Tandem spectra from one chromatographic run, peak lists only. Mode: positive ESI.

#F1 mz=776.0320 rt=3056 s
510.8860, 100% | 715.9780, 55% | 542.8231, 53% | 426.8230, 51% | 468.9150, 50% | 578.9600, 46% | 526.9531, 35% | 384.7581, 34% | 605.9850, 32% | 441.7831, 31% | 483.9100, 21% | 484.8630, 20% | 514.9570, 18% | 552.9240, 18% | 356.7780, 16% | 591.9840, 14% | 514.5960, 12% | 400.7330, 12%

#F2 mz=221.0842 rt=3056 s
149.0311, 100% | 73.0320, 22% | 91.0480, 21% | 93.0200, 9% | 208.9470, 9% | 74.9421, 9% | 177.0681, 6% | 56.9910, 4% | 121.0111, 4% | 74.0570, 3% | 91.9690, 3% | 95.0750, 3% | 137.0531, 3% | 109.0480, 3% | 153.0321, 3% | 89.1070, 2% | 54.9740, 2% | 81.1080, 2%

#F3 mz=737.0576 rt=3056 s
102.0950, 100% | 553.0060, 55% | 510.9130, 26% | 426.8481, 21% | 356.6790, 17% | 468.7921, 15% | 658.7910, 15% | 440.7330, 13% | 525.8610, 13% | 88.0720, 12% | 584.8130, 12% | 484.2331, 10% | 74.0950, 10% | 526.2050, 9% | 552.0200, 9% | 399.7090, 7% | 357.2541, 6% | 609.0041, 6%

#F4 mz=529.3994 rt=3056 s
102.1370, 100% | 184.0771, 54% | 104.1350, 40% | 511.3270, 9% | 85.9600, 4% | 273.1870, 2% | 89.0290, 2% | 284.8150, 2% | 240.9710, 1% | 452.2381, 1% | 237.2241, 1% | 385.0300, 1% | 346.1100, 1% | 122.9591, 1% | 411.2320, 1%

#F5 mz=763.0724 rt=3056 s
88.0460, 100% | 619.9900, 23% | 745.2910, 23% | 618.5660, 18% | 537.8521, 16% | 558.2230, 15% | 621.8650, 15% | 550.6281, 15% | 517.8420, 14% | 219.1270, 14% | 513.8671, 12% | 278.8620, 12% | 286.1210, 12% | 540.2700, 12% | 466.7470, 12% | 656.8710, 12% | 553.1440, 12% | 520.8231, 12%

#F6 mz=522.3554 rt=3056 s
184.0220, 100% | 104.0861, 61% | 102.0891, 11% | 504.1230, 10% | 496.9720, 9% | 455.8630, 7% | 339.9960, 7% | 392.4540, 6% | 445.1230, 6% | 241.9440, 5% | 81.0300, 4% | 302.1070, 4% | 418.9300, 4% | 275.3121, 4% | 451.3081, 4% | 206.9591, 4% | 359.1660, 4% | 465.8110, 3%

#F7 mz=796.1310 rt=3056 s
514.1350, 100% | 587.9510, 92% | 679.5731, 85% | 556.0370, 75% | 184.1810, 72% | 692.9840, 69% | 705.0970, 57% | 774.9620, 55% | 593.2391, 46% | 660.2991, 44% | 595.3170, 36% | 341.6620, 34% | 399.8700, 33% | 712.2900, 31% | 398.8500, 30% | 470.3950, 29% | 697.0441, 29% | 588.2620, 28%

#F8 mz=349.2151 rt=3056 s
146.9701, 100% | 102.0601, 78% | 99.0730, 30% | 88.0200, 18% | 148.9940, 13% | 228.9410, 9% | 331.1660, 7% | 81.0921, 7% | 100.0760, 6% | 117.1230, 5% | 119.0760, 5% | 213.1580, 5% | 162.9250, 4% | 121.0150, 4% | 212.8470, 4% | 331.9791, 4% | 154.9280, 4% | 219.0740, 4%

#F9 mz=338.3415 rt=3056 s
56.9640, 100% | 227.1190, 97% | 249.1261, 75% | 83.0611, 60% | 165.1091, 54% | 68.9911, 52% | 100.0540, 50% | 221.2600, 48% | 213.1110, 45% | 267.1950, 43% | 85.0840, 40% | 210.1700, 38% | 147.1410, 37% | 137.1821, 35% | 98.9650, 34% | 102.0430, 32% | 111.0980, 32% | 121.0250, 30%

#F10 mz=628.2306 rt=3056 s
297.2000, 100% | 239.1030, 83% | 300.9330, 70% | 341.2530, 61% | 221.9831, 59% | 357.1931, 50% | 223.1920, 49% | 221.1170, 47% | 370.9531, 46% | 241.0400, 41% | 355.0500, 35% | 298.9810, 33% | 315.0121, 33% | 341.7701, 33% | 89.1021, 33% | 224.9770, 32% | 610.3101, 28% | 82.9851, 27%

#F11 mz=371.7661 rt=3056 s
357.6860, 100% | 355.9171, 13% | 358.2930, 10% | 285.9350, 10% | 73.0301, 8% | 91.0360, 6% | 284.9580, 4% | 286.3410, 3% | 92.0321, 3% | 74.0560, 3% | 269.9321, 1% | 302.2160, 1% | 150.9740, 1% | 283.0321, 1% | 359.9831, 1% | 167.9050, 1% | 301.8540, 1%

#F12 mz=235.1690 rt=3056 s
148.9660, 100% | 57.0271, 96% | 59.0350, 78% | 105.0490, 67% | 181.1481, 60% | 68.8920, 58% | 95.1110, 58% | 109.0050, 57% | 81.1001, 52% | 210.9511, 49% | 106.9570, 48% | 220.0511, 42% | 111.0880, 32% | 133.1591, 32% | 121.0980, 30% | 66.9420, 30% | 54.9470, 28% | 118.9080, 28%

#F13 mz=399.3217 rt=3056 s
56.9751, 100% | 199.0250, 98% | 101.1000, 88% | 129.0361, 87% | 111.0590, 76% | 88.0680, 73% | 70.9961, 72% | 371.6960, 51% | 83.0820, 49% | 213.0500, 48% | 147.0610, 33% | 54.9240, 30% | 372.0920, 28% | 299.1800, 17% | 255.2261, 14% | 102.0741, 14% | 143.0760, 12% | 353.2921, 11%

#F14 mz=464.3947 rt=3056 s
360.9520, 100% | 431.0360, 35% | 359.0310, 19% | 360.1221, 17% | 148.9731, 16% | 74.0880, 14% | 73.0640, 12% | 171.0970, 11% | 166.9620, 9% | 223.0471, 8% | 447.1530, 8% | 343.1611, 7% | 342.7870, 7% | 224.8770, 7% | 88.0300, 6% | 359.6830, 6% | 340.8271, 6% | 168.1130, 5%

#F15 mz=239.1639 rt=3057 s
221.1020, 100% | 91.0050, 51% | 102.1161, 41% | 72.9260, 34% | 89.0331, 28% | 105.0270, 26% | 56.9970, 24% | 211.1140, 12% | 133.0490, 11% | 58.9670, 11% | 81.0381, 10% | 121.0910, 9% | 123.1371, 8% | 109.0780, 7% | 69.0881, 7% | 165.1741, 7% | 183.0810, 6% | 163.0430, 6%

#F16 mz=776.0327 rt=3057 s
470.8320, 100% | 544.9221, 99% | 512.8300, 93% | 581.0051, 78% | 428.8040, 74% | 516.9460, 69% | 717.8980, 67% | 102.1111, 60% | 443.7710, 37% | 528.9180, 37% | 608.0430, 35% | 486.0080, 35% | 554.9310, 28% | 469.9410, 26% | 579.8770, 26% | 511.9030, 21% | 387.0000, 21% | 593.8340, 19%

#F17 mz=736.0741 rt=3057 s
102.1381, 100% | 552.0450, 28% | 88.0910, 19% | 383.6790, 10% | 524.8821, 8% | 596.0710, 8% | 467.8270, 8% | 509.9281, 7% | 426.8210, 7% | 658.0840, 7% | 384.0010, 7% | 384.7180, 7% | 482.9731, 6% | 568.2680, 5% | 482.5270, 5% | 512.9141, 5% | 584.0070, 4% | 515.4070, 4%

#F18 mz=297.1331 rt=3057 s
227.0490, 100% | 225.0480, 33% | 73.0210, 28% | 54.9590, 24% | 91.0831, 24% | 226.0630, 19% | 56.9271, 15% | 228.9770, 15% | 282.9180, 13% | 97.0161, 12% | 81.0470, 11% | 93.1000, 10% | 68.9740, 9% | 75.0771, 9% | 281.0010, 9% | 83.0931, 8% | 227.9780, 6% | 71.0450, 6%

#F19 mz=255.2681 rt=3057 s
56.9900, 100% | 68.9941, 59% | 83.0540, 42% | 97.1030, 37% | 142.0880, 32% | 54.9281, 29% | 195.0710, 28% | 121.1420, 26% | 71.0790, 25% | 95.0050, 25% | 84.9440, 25% | 81.0800, 23% | 114.0751, 23% | 172.8880, 22% | 199.2030, 22% | 237.2671, 20% | 135.0430, 16% | 149.1651, 16%

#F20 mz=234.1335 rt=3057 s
57.0031, 100% | 179.0771, 89% | 122.9560, 8% | 101.1301, 7% | 118.0550, 7% | 95.0940, 6% | 109.0980, 6% | 147.0121, 4% | 161.0390, 4% | 81.1100, 4% | 137.0640, 3% | 121.1000, 3% | 133.0290, 3% | 207.2190, 3% | 85.0960, 3% | 177.0121, 3% | 189.0781, 3% | 151.1311, 3%

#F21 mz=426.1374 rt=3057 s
202.9810, 100% | 139.1040, 30% | 185.1270, 27% | 71.0780, 14% | 121.1441, 13% | 356.7460, 13% | 57.0200, 10% | 81.0421, 4% | 97.1090, 3% | 384.7460, 3% | 167.1140, 3% | 156.9870, 3% | 149.1250, 2% | 69.0120, 2% | 111.0981, 2% | 95.1080, 2% | 92.9840, 1% | 205.0350, 1%

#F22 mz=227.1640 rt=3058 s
55.0521, 100% | 82.9781, 51% | 73.0370, 23% | 95.0761, 3% | 121.0240, 3% | 100.1170, 3% | 56.9380, 2% | 102.1240, 2% | 208.9340, 2% | 68.9800, 2% | 81.0580, 2% | 107.0181, 2% | 70.9581, 2% | 171.0371, 2% | 52.9661, 2% | 97.0000, 2% | 153.0520, 2% | 99.0301, 1%

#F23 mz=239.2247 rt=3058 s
221.0580, 100% | 102.1220, 84% | 91.1261, 60% | 72.9970, 39% | 105.0490, 30% | 56.9911, 26% | 89.0760, 22% | 122.9931, 15% | 58.9271, 12% | 133.0980, 12% | 97.1320, 9% | 95.0880, 9% | 81.0421, 8% | 163.0560, 8% | 197.1351, 7% | 179.0071, 7% | 161.1130, 7% | 69.0700, 7%

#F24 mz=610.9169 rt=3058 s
356.1080, 100% | 355.0381, 77% | 73.0470, 24% | 239.2040, 21% | 285.9810, 20% | 285.0880, 18% | 298.9280, 15% | 167.0191, 14% | 384.7471, 14% | 416.2430, 13% | 222.0101, 12% | 374.0081, 11% | 418.8260, 10% | 419.3150, 9% | 221.1511, 9% | 225.1860, 9% | 510.5550, 8% | 439.9361, 8%

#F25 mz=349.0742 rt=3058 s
102.1240, 100% | 147.1110, 81% | 229.0200, 39% | 56.9580, 21% | 120.8451, 10% | 99.0301, 8% | 331.3681, 7% | 163.1950, 7% | 149.0421, 6% | 118.9291, 6% | 58.9380, 6% | 213.0521, 5% | 285.2931, 5% | 60.0811, 5% | 209.0990, 5% | 180.1310, 5% | 100.9381, 5% | 81.0450, 4%

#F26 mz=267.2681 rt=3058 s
57.0200, 100% | 99.0170, 28% | 109.1080, 27% | 95.0500, 27% | 83.1080, 26% | 71.0950, 24% | 149.0670, 21% | 121.0100, 20% | 68.9971, 20% | 101.0040, 18% | 125.1580, 17% | 165.1350, 16% | 147.1620, 14% | 249.2891, 14% | 206.9920, 13% | 54.9650, 12% | 115.0820, 11% | 248.8740, 10%

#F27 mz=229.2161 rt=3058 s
100.0551, 100% | 114.0980, 13% | 69.0780, 11% | 54.9991, 8% | 88.0960, 8% | 151.0500, 6% | 57.0160, 3% | 101.0771, 3% | 141.9981, 3% | 108.0461, 3% | 97.0281, 3% | 105.0770, 3% | 73.0350, 2% | 83.0110, 2% | 109.0490, 2% | 111.0800, 2% | 159.0250, 2% | 183.0510, 2%

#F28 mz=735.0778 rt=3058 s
102.0830, 100% | 550.8701, 35% | 523.9940, 29% | 508.9620, 26% | 88.1130, 18% | 657.0000, 17% | 334.7111, 15% | 466.9501, 14% | 184.0350, 12% | 551.2610, 9% | 439.6711, 9% | 74.0411, 8% | 526.4450, 8% | 621.4271, 7% | 382.9550, 7% | 429.8620, 7% | 429.0010, 7% | 583.2140, 7%

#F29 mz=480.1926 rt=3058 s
223.0400, 100% | 240.0550, 86% | 300.9930, 85% | 297.0240, 69% | 298.9650, 64% | 142.0310, 61% | 229.1131, 57% | 226.9740, 56% | 302.1931, 50% | 167.0201, 47% | 169.1711, 47% | 149.9310, 46% | 228.0130, 42% | 373.3231, 40% | 439.2771, 37% | 241.0920, 36% | 239.0400, 36% | 434.2171, 34%

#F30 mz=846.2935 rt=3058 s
238.9540, 100% | 295.1540, 69% | 286.2600, 65% | 225.0430, 52% | 221.1890, 46% | 299.0740, 40% | 167.2010, 36% | 149.0150, 35% | 368.8770, 24% | 828.8260, 22% | 284.2850, 17% | 601.4891, 16% | 428.7020, 15% | 369.2030, 15% | 585.2140, 14% | 591.0720, 14% | 576.0950, 13% | 337.3541, 12%

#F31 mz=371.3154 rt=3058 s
91.0311, 100% | 286.9580, 52% | 72.9930, 43% | 284.9570, 38% | 357.0690, 32% | 285.9731, 20% | 129.0320, 18% | 355.0471, 18% | 93.1070, 16% | 359.7831, 15% | 130.0371, 15% | 303.0740, 14% | 147.0000, 13% | 313.1440, 12% | 111.0240, 12% | 91.9770, 11% | 148.9370, 10% | 74.9880, 10%

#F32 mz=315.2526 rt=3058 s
139.0271, 100% | 203.0350, 77% | 90.9780, 71% | 149.0341, 68% | 226.1490, 62% | 81.0151, 56% | 121.0520, 51% | 56.9700, 43% | 91.9660, 43% | 93.0270, 29% | 111.1120, 27% | 71.0171, 27% | 184.9741, 27% | 225.1170, 24% | 99.0690, 23% | 149.8540, 21% | 82.0100, 21% | 226.9100, 18%

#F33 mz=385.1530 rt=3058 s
227.0960, 100% | 224.9930, 49% | 358.9580, 47% | 241.0320, 43% | 301.0940, 42% | 226.0290, 39% | 223.0690, 38% | 221.0800, 29% | 298.9980, 25% | 91.0511, 22% | 298.1201, 22% | 148.9070, 22% | 229.0860, 19% | 166.9491, 18% | 240.1020, 16% | 73.0750, 16% | 168.9310, 16% | 239.2190, 13%

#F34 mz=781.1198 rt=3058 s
552.0090, 100% | 509.9391, 66% | 583.9970, 48% | 184.0350, 39% | 551.1470, 27% | 467.7790, 23% | 598.3771, 20% | 498.8070, 19% | 599.4771, 19% | 146.9870, 16% | 440.7230, 15% | 584.3490, 15% | 524.9871, 15% | 554.8580, 14% | 86.1021, 13% | 425.9370, 13% | 514.6071, 13% | 721.3180, 13%

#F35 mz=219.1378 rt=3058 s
99.9850, 100% | 156.0390, 32% | 112.0450, 16% | 101.0721, 15% | 111.0741, 15% | 174.0160, 14% | 44.9820, 13% | 83.0451, 9% | 154.8080, 8% | 101.9830, 8% | 54.9840, 7% | 130.0100, 6% | 84.0070, 6% | 120.0891, 5% | 160.0690, 5% | 129.1660, 5% | 96.1151, 5% | 55.9511, 4%

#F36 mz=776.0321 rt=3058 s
386.7720, 100% | 88.0610, 94% | 513.7780, 92% | 517.7150, 82% | 545.6281, 81% | 514.2711, 74% | 608.9620, 71% | 581.9180, 71% | 387.9180, 68% | 428.7301, 67% | 594.9180, 64% | 486.8590, 63% | 550.2021, 56% | 471.7350, 44% | 585.9221, 44% | 760.9110, 42% | 544.0130, 41% | 554.9730, 35%

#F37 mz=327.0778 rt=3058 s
239.0981, 100% | 221.0880, 69% | 225.0260, 37% | 99.0151, 20% | 72.9870, 7% | 56.9800, 7% | 234.1441, 6% | 228.9150, 6% | 91.0220, 4% | 85.9980, 4% | 174.9371, 4% | 88.0600, 4% | 226.7751, 3% | 256.0190, 3% | 149.1331, 3% | 238.1500, 3% | 230.2510, 3% | 227.2750, 2%

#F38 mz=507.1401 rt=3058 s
123.0270, 100% | 381.8370, 52% | 353.8390, 39% | 423.7230, 36% | 102.1130, 20% | 466.1990, 20% | 88.0270, 19% | 124.0070, 17% | 424.1010, 13% | 395.6540, 12% | 355.7780, 11% | 396.0390, 11% | 411.9180, 9% | 382.1490, 9% | 304.9350, 8% | 367.4370, 8% | 479.7610, 7% | 242.0730, 7%

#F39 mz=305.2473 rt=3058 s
111.0660, 100% | 69.0060, 43% | 99.0140, 22% | 215.1830, 14% | 81.1071, 10% | 88.0631, 9% | 54.9520, 8% | 73.0250, 7% | 262.0860, 6% | 70.9910, 6% | 287.2121, 5% | 286.2511, 5% | 258.0280, 4% | 100.0081, 4% | 56.9810, 4% | 199.1850, 4% | 101.0271, 3% | 106.9260, 3%

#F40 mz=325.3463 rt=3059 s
83.1140, 100% | 56.9980, 85% | 85.0641, 76% | 69.0660, 65% | 265.1380, 43% | 109.0890, 40% | 71.0000, 37% | 307.3721, 31% | 123.1540, 29% | 135.0291, 27% | 254.9041, 26% | 293.2610, 25% | 125.1290, 21% | 269.3291, 21% | 212.7750, 19% | 237.2191, 18% | 155.0570, 17% | 132.9211, 16%

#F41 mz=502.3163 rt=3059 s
299.0830, 100% | 88.0970, 73% | 415.1190, 53% | 149.0141, 32% | 167.0950, 29% | 344.8420, 29% | 73.0420, 28% | 89.0500, 27% | 91.0771, 22% | 120.9820, 21% | 441.5430, 19% | 358.8990, 17% | 281.0900, 16% | 305.0080, 11% | 333.2380, 10% | 254.7801, 9% | 215.0570, 9% | 123.0990, 8%

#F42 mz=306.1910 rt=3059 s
99.0691, 100% | 88.0511, 64% | 113.0481, 18% | 72.9420, 17% | 57.0590, 9% | 264.0310, 8% | 260.2380, 8% | 288.3491, 8% | 227.1511, 7% | 90.9330, 7% | 162.1070, 7% | 218.1331, 6% | 246.1211, 6% | 203.1820, 5% | 101.0491, 5% | 148.9991, 5% | 122.9841, 5% | 200.2180, 5%

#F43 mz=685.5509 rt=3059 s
570.6250, 100% | 359.0930, 51% | 429.9670, 41% | 359.7270, 37% | 354.9781, 32% | 360.1460, 27% | 429.0881, 19% | 227.1051, 15% | 355.9391, 15% | 573.0100, 13% | 285.2290, 12% | 73.0220, 12% | 239.1700, 11% | 341.0750, 11% | 280.9151, 11% | 426.3351, 10% | 667.6960, 9% | 314.9021, 9%

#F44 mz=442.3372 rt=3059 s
88.1251, 100% | 99.0701, 60% | 102.1141, 33% | 100.0380, 20% | 353.1020, 12% | 88.9050, 10% | 372.8971, 9% | 60.0221, 9% | 56.9910, 7% | 175.0250, 7% | 117.0980, 6% | 263.8010, 6% | 365.1220, 5% | 356.6530, 5% | 264.9311, 4% | 70.9511, 4% | 335.7860, 4% | 307.2660, 4%

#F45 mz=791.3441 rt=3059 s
184.0920, 100% | 315.3681, 41% | 314.3490, 19% | 651.8961, 13% | 120.9420, 11% | 441.9140, 11% | 512.9590, 10% | 141.9610, 9% | 554.6650, 8% | 774.2040, 7% | 86.0631, 7% | 774.5750, 7% | 130.0140, 7% | 224.9390, 7% | 219.0300, 7% | 775.5300, 7% | 410.0970, 6% | 264.2161, 6%

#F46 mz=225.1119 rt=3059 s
54.9441, 100% | 80.9810, 37% | 105.0670, 20% | 79.0360, 11% | 147.0250, 4% | 68.9431, 3% | 102.1420, 3% | 56.9620, 3% | 99.0500, 2% | 95.0440, 2% | 97.0820, 2% | 208.9810, 2% | 197.0590, 1% | 107.0500, 1% | 71.0760, 1% | 168.9551, 1% | 52.9020, 1% | 67.0210, 1%

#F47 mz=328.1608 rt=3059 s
239.1201, 100% | 221.0621, 63% | 224.9900, 24% | 98.9930, 18% | 72.9820, 7% | 85.0140, 6% | 215.9681, 6% | 153.9351, 6% | 91.0440, 5% | 239.8421, 5% | 56.9140, 4% | 244.1040, 4% | 88.0620, 4% | 222.8251, 4% | 232.8460, 3% | 227.1170, 3% | 144.9920, 3% | 74.0710, 3%

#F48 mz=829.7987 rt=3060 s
570.5430, 100% | 523.4720, 28% | 184.0920, 28% | 95.1230, 5% | 109.1230, 5% | 81.0850, 4% | 646.4930, 4% | 755.4840, 3% | 86.0260, 3% | 71.0700, 3% | 272.1330, 3% | 485.1540, 3% | 97.0250, 3% | 769.7170, 3% | 687.3100, 2% | 123.0651, 2% | 237.1940, 2% | 467.8040, 2%

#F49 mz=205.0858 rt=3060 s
149.9471, 100% | 161.0340, 99% | 146.1040, 94% | 132.9811, 81% | 119.0460, 74% | 54.9660, 70% | 188.1051, 66% | 122.1090, 64% | 114.8921, 54% | 163.8570, 52% | 96.9690, 48% | 164.9580, 46% | 178.0640, 46% | 124.1570, 44% | 95.1340, 41% | 159.8550, 40% | 132.0220, 38% | 103.9561, 38%

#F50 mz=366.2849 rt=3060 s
88.1171, 100% | 56.9370, 65% | 101.0981, 63% | 59.0100, 26% | 117.0921, 22% | 268.0830, 22% | 115.0660, 20% | 102.0220, 20% | 348.3141, 18% | 98.9430, 16% | 349.1480, 15% | 151.0331, 14% | 71.0120, 14% | 209.0211, 13% | 111.1200, 13% | 89.0811, 13% | 202.1500, 13% | 280.1050, 12%

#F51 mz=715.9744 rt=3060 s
579.9250, 100% | 511.9760, 94% | 427.8710, 92% | 385.7420, 86% | 469.8911, 75% | 606.9191, 62% | 522.7921, 58% | 484.6970, 55% | 515.8461, 52% | 442.7600, 51% | 468.8520, 47% | 510.8751, 44% | 441.7300, 37% | 543.8190, 36% | 384.8551, 36% | 663.4821, 35% | 400.8881, 33% | 427.2170, 32%

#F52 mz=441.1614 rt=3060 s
88.0750, 100% | 98.9990, 70% | 371.7801, 69% | 59.0770, 30% | 99.9791, 21% | 101.9771, 20% | 357.6790, 19% | 353.1520, 18% | 358.1020, 16% | 399.7650, 12% | 399.3380, 11% | 291.3521, 11% | 382.2650, 10% | 103.1141, 10% | 117.0550, 9% | 101.0651, 9% | 356.8640, 8% | 424.1180, 7%

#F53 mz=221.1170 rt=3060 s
72.9731, 100% | 90.9741, 97% | 92.0701, 54% | 74.0061, 51% | 88.1030, 7% | 87.0651, 7% | 179.9850, 7% | 124.0691, 5% | 165.9930, 5% | 108.9910, 5% | 138.0281, 4% | 162.1381, 4% | 74.9760, 4% | 208.0870, 4% | 194.0171, 4% | 204.1730, 4% | 79.1121, 3% | 101.0980, 3%

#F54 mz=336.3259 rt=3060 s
121.0801, 100% | 94.9700, 99% | 89.0441, 91% | 111.1491, 88% | 123.0261, 80% | 148.9831, 80% | 319.0201, 78% | 83.0351, 67% | 150.1491, 63% | 137.0410, 56% | 69.0690, 53% | 301.2391, 48% | 70.9020, 45% | 317.9660, 42% | 106.9320, 40% | 98.8981, 40% | 122.0391, 39% | 290.0720, 38%

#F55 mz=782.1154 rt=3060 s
184.0240, 100% | 88.0680, 29% | 552.9421, 21% | 584.9460, 8% | 525.9990, 6% | 511.0340, 6% | 426.9360, 5% | 86.0441, 4% | 557.9440, 4% | 468.8730, 3% | 384.9860, 3% | 356.6960, 3% | 442.7750, 2% | 440.9350, 2% | 441.6561, 2% | 599.4030, 2% | 484.4331, 2% | 524.9410, 1%

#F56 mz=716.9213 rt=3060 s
511.9030, 100% | 579.9130, 65% | 385.7990, 60% | 469.8361, 56% | 543.8840, 44% | 564.8250, 42% | 515.8300, 40% | 399.9320, 29% | 483.8351, 29% | 441.6710, 28% | 468.7470, 28% | 442.7410, 27% | 427.8880, 26% | 494.7570, 26% | 510.8600, 26% | 592.9290, 24% | 384.8240, 24% | 358.0280, 22%

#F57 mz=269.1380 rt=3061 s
99.0030, 100% | 100.0510, 48% | 56.9510, 38% | 158.0950, 29% | 70.9820, 27% | 55.9140, 17% | 69.0270, 16% | 168.0881, 15% | 235.0650, 11% | 200.1700, 10% | 97.0130, 8% | 228.0260, 6% | 153.1530, 5% | 178.0291, 5% | 169.1511, 5% | 102.9140, 5% | 170.1000, 5% | 95.0341, 5%

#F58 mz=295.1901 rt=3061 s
225.0760, 100% | 90.9881, 23% | 72.9921, 22% | 226.9760, 15% | 57.0370, 6% | 229.0220, 2% | 221.0831, 2% | 248.9971, 2% | 59.0160, 1% | 75.0800, 1% | 209.0620, 1%

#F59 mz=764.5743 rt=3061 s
102.1090, 100% | 103.0540, 13% | 747.9401, 4% | 624.5310, 3% | 624.8911, 3% | 522.7870, 3% | 505.2780, 3% | 582.3871, 2% | 195.1910, 2% | 223.9561, 2% | 499.1700, 2% | 560.0811, 2% | 203.0530, 2% | 623.2130, 2% | 712.4790, 2% | 97.0901, 2% | 123.1550, 2% | 507.2921, 2%

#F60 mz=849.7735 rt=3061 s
576.6050, 100% | 552.6460, 44% | 550.4891, 43% | 578.5391, 31% | 184.0570, 29% | 95.0940, 27% | 577.5240, 25% | 549.3940, 22% | 549.7430, 21% | 575.3781, 20% | 551.4271, 18% | 578.2100, 17% | 575.7290, 17% | 111.1021, 14% | 550.9431, 13% | 604.5450, 11% | 81.0050, 11% | 771.6850, 10%

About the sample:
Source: Homo sapiens
Mass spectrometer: Orbitrap Eclipse
Study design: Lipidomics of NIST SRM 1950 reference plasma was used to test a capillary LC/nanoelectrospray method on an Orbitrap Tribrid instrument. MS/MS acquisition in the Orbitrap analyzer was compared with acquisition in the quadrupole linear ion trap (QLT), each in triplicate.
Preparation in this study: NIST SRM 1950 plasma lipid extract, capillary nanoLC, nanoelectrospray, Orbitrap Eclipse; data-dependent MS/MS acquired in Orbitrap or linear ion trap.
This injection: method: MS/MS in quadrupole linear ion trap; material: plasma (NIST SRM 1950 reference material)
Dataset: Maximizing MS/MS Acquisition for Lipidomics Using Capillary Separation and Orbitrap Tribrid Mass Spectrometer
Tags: lipidomics, nanoLC, tribrid instrument
Accession: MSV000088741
